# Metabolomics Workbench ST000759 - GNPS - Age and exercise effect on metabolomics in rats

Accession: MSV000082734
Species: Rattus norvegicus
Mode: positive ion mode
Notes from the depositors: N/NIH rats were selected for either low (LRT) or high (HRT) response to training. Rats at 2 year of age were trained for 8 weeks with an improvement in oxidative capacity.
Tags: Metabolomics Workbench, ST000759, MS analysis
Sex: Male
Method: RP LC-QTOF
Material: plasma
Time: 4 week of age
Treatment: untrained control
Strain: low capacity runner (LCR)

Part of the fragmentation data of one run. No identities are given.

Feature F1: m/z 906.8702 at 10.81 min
mass: [577.5178,578.5215,579.5261,603.5345,604.5377,605.5436,606.5538,607.5572,608.5680,609.5718,632.5690,633.5731,889.8127]
relInt: [98,94,100,195,696,972,876,999,107,121,109,180,69]

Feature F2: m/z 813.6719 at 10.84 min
mass: [184.0729,185.0746,325.2269,369.3505,370.3594,753.5594,753.6142,795.7043,796.5543]
relInt: [999,60,76,127,35,56,111,35,98]

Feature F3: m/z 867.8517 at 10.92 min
mass: [579.5353,580.5386]
relInt: [526,999]

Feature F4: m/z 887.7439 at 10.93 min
mass: [269.2147,287.2334,565.5535,566.5575,600.4928,601.5245,613.5635,614.5585,628.5657,641.5950,642.5919,786.5861,786.6042,870.7983,870.8342]
relInt: [34,71,748,999,43,65,39,413,52,74,163,117,202,457,61]

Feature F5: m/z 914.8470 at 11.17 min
mass: [287.2364,593.5864,599.5035,641.5868,897.8263,914.8425]
relInt: [29,600,45,226,129,999]

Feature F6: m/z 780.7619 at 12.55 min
mass: [369.3515,597.4836,721.4763,745.6224,780.7572]
relInt: [999,59,81,156,405]

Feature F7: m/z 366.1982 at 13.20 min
mass: [88.1132,201.0465,279.0930,366.1985]
relInt: [539,119,999,299]

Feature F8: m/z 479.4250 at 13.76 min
mass: [88.1132,89.1162]
relInt: [999,231]

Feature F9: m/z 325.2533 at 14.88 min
mass: [84.0827,88.1134,127.0880,180.1745,196.1448,208.1684,223.1079,238.1550,242.1860,264.9910,283.1755,308.2580]
relInt: [45,999,36,35,43,91,79,133,110,120,33,37]

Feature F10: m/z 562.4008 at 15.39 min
mass: [88.1134,102.1284,482.4081,502.2804,504.2108,562.4003]
relInt: [203,10,11,7,16,999]

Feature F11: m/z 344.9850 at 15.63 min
mass: [88.1119,98.9842,102.1283,104.9936,165.0043,174.9932,180.9794,181.0151,199.0263,225.0047,241.0714,262.9813,263.0185,284.9464,285.0281,285.0630,328.0065,328.0235,328.0829,328.2057,344.9858]
relInt: [38,57,37,202,63,40,55,453,31,79,89,863,68,46,32,67,44,30,647,86,999]

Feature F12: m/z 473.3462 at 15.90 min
mass: [301.1407,413.2662,473.3444]
relInt: [42,999,861]

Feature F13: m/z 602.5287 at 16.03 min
mass: [88.1133,133.0887,177.1133,212.1178,413.2678,416.2567,417.2612,585.4433]
relInt: [999,52,37,150,33,142,153,84]

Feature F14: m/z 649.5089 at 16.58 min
mass: [88.1133,562.4028]
relInt: [149,999]

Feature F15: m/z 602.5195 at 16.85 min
mass: [88.1134,133.0851,212.1174,384.3220,415.2664,416.2564,417.2585,537.2494,585.4219,585.4496]
relInt: [999,67,164,31,32,158,171,49,38,38]

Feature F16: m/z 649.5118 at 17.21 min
mass: [88.1129,562.4027]
relInt: [162,999]

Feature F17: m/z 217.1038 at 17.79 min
mass: [54.9890,59.0631,71.9566,83.0524,88.1118,98.9760,111.0443,129.0664,135.0048,155.0701,156.9794,157.0178,173.0817,200.1439,217.1047]
relInt: [9,9,11,8,8,228,12,9,10,19,13,137,9,7,999]

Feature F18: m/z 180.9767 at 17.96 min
mass: [61.0688,102.9694,103.1122,120.9702,121.1235,153.0721,180.9757]
relInt: [400,81,163,59,999,66,503]

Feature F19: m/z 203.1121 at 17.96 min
mass: [82.9989,101.0088,102.0956,111.0036,143.0175,143.0549,161.0651,161.0879,161.0986,203.1104]
relInt: [999,872,68,50,85,951,31,36,44,269]

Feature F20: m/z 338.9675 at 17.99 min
mass: [88.1138,98.9746,156.9309,158.9436,158.9962,159.0328,174.9383,180.9796,216.9501,216.9816,218.9206,218.9487,219.0167,219.0546,219.0901,227.0925,256.9646,278.9759,279.0443,279.0757,279.1430,338.9671]
relInt: [50,273,46,45,411,181,98,86,116,98,202,74,175,234,108,49,631,93,43,97,107,999]

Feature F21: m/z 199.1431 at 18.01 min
mass: [57.9380,72.0456,74.0980,85.0431,87.0541,98.0595,98.9633,100.0780,113.9859,114.0265,115.0837,116.9488,138.9576,138.9693,139.0054,157.0951,157.9736,180.9759,181.0532,181.0889,182.0630,199.1440]
relInt: [50,53,83,43,61,56,250,41,83,40,60,54,44,40,99,473,560,220,147,50,38,999]

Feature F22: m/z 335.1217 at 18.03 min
mass: [88.1119,98.9764,149.0214,154.9328,170.8779,176.9379,190.8835,198.9683,214.9534,216.9474,232.8865,232.9082,250.8948,252.1237,256.9630,257.0000,274.9321,274.9836,290.8596,316.8995,316.9773,317.0257]
relInt: [96,150,87,72,57,92,105,82,269,525,75,100,46,46,999,268,202,120,50,278,65,116]

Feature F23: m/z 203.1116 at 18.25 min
mass: [82.9992,101.0089,111.0043,143.0182,143.0548,161.0648,203.1126]
relInt: [999,788,39,141,948,50,427]

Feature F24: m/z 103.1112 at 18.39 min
mass: [58.9804,60.0468,60.0824,61.0296,61.0500,61.0668,61.0872,75.1033]
relInt: [85,921,552,155,744,234,999,46]

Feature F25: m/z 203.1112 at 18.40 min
mass: [82.9986,101.0087,119.0182,125.0258,143.0189,143.0552,161.0688,203.1131]
relInt: [995,729,35,35,132,999,64,391]

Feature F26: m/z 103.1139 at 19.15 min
mass: [58.9806,60.0470,60.0838,61.0501,61.0672,61.0868]
relInt: [60,999,662,786,319,748]
